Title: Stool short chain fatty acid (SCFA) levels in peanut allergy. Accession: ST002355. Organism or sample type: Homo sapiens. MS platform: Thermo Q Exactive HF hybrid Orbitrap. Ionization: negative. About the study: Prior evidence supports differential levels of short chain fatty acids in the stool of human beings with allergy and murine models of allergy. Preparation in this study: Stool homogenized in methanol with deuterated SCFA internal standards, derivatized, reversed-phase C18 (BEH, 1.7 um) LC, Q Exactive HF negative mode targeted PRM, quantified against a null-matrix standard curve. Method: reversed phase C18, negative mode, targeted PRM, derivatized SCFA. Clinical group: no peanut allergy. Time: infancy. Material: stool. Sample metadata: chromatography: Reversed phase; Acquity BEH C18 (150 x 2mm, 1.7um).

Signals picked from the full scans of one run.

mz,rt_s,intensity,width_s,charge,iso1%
277.9080,490,1.7e4,2,-,-
281.0256,490,1.7e4,3,-,-
373.0384,490,1.3e4,3,-,-
155.0118,490,1.3e4,8,-,-
173.0025,490,2.9e4,75,-,-
313.0321,490,2.8e4,4,-,-
206.9724,490,2.8e4,18,-,-
229.0099,490,2.7e4,4,-,-
277.8770,490,2.6e4,6,-,-
485.1834,490,2.5e4,3,-,-
180.9229,490,2.5e4,4,-,-
439.0209,490,2.1e4,3,-,-
449.2067,490,2.0e4,3,-,-
176.8835,490,1.8e4,3,-,-
315.0076,490,1.7e4,5,-,-
222.6886,490,1.7e4,3,-,-
325.0323,490,1.6e4,7,-,-
219.0085,491,2.9e4,2,-,-
189.9206,491,2.9e4,6,-,-
319.0224,491,2.8e4,4,-,-
235.9906,491,2.8e4,4,-,-
233.0038,491,2.8e4,4,-,-
196.9838,491,2.7e4,51,-,-
173.0225,491,2.4e4,4,-,-
257.0255,491,2.4e4,4,-,-
285.0169,491,2.3e4,3,-,-
266.9899,491,2.2e4,4,-,-
170.8325,491,2.1e4,62,-,-
293.8850,491,2.1e4,5,-,-
233.0243,491,2.0e4,3,-,-
269.0421,491,2.0e4,5,-,-
207.0047,491,1.8e4,3,-,-
190.9932,491,1.8e4,14,-,-
208.9838,491,1.8e4,5,-,-
232.9347,491,1.8e4,5,-,-
168.9910,491,1.5e4,3,-,-
405.0007,491,1.5e4,2,-,-
215.0132,491,1.4e4,3,-,-
185.0025,491,1.2e4,10,-,-
199.0067,491,2.6e4,4,-,-
254.9900,491,2.3e4,5,-,-
172.9406,491,2.3e4,4,-,-
490.1997,491,1.8e4,3,-,-
263.1578,491,1.7e4,2,-,-
186.8875,491,1.4e4,7,-,-
193.9317,491,1.2e4,20,-,-
260.0777,491,2.4e4,4,-,-
486.1773,491,1.8e4,2,-,-
253.0303,491,1.8e4,2,-,-
219.9502,491,1.7e4,7,-,-
188.8871,491,1.3e4,63,-,-
362.8760,491,1.3e4,36,-,-
207.0080,491,1.1e4,3,-,-
395.0350,492,1.8e4,7,-,-
160.8412,492,1.7e4,11,-,-
299.9193,492,1.4e4,62,-,-
196.9466,492,1.2e4,10,-,-
192.8900,492,1.0e4,12,-,-
174.9257,492,1.1e4,61,-,-
343.0226,492,9.5e3,2,-,-
187.8883,492,1.6e4,12,-,-
165.8937,492,1.5e4,38,-,-
367.0109,492,1.1e4,2,-,-
249.0192,492,1.1e4,18,-,-
355.0038,492,9.2e3,4,-,-
227.9666,492,8.0e3,16,-,-
258.9162,493,1.3e4,43,-,-
302.8992,493,9.5e3,60,-,-
256.9855,493,9.3e3,24,-,-
174.9973,493,9.1e3,10,-,-
174.9958,493,8.3e3,4,-,-
322.8871,493,6.8e3,6,-,-
186.9819,493,6.4e3,6,-,-
320.9770,493,2.6e4,5,-,-
159.8931,493,1.4e4,20,-,-
393.0197,493,9.2e3,7,-,-
186.9289,493,7.2e3,15,-,-
170.9868,493,1.7e4,2,-,-
162.8383,493,1.1e4,61,-,-
176.9515,493,9.7e3,42,-,-
235.9923,493,9.7e3,1,-,-
164.8948,493,9.2e3,48,-,-
168.0295,493,8.7e3,23,-,-
324.8590,493,8.7e3,8,-,-
405.0010,494,9.6e3,2,-,-
261.8926,494,9.1e3,33,-,-
288.9368,494,6.6e3,1,-,-
235.8496,494,6.6e3,2,-,-
356.8310,494,1.5e4,62,-,-
215.0133,494,8.5e3,26,-,-
180.8123,494,7.1e3,6,-,-
214.0483,494,6.5e3,6,-,-
160.8919,494,1.6e4,61,-,-
362.9414,494,9.8e3,9,-,-
262.8514,494,9.4e3,58,-,-
318.8752,494,6.2e3,2,-,-
243.0093,494,5.8e3,2,-,-
267.8482,495,2.0e4,60,-,-
420.8417,495,1.6e4,69,-,-
325.9014,495,8.1e3,37,-,-
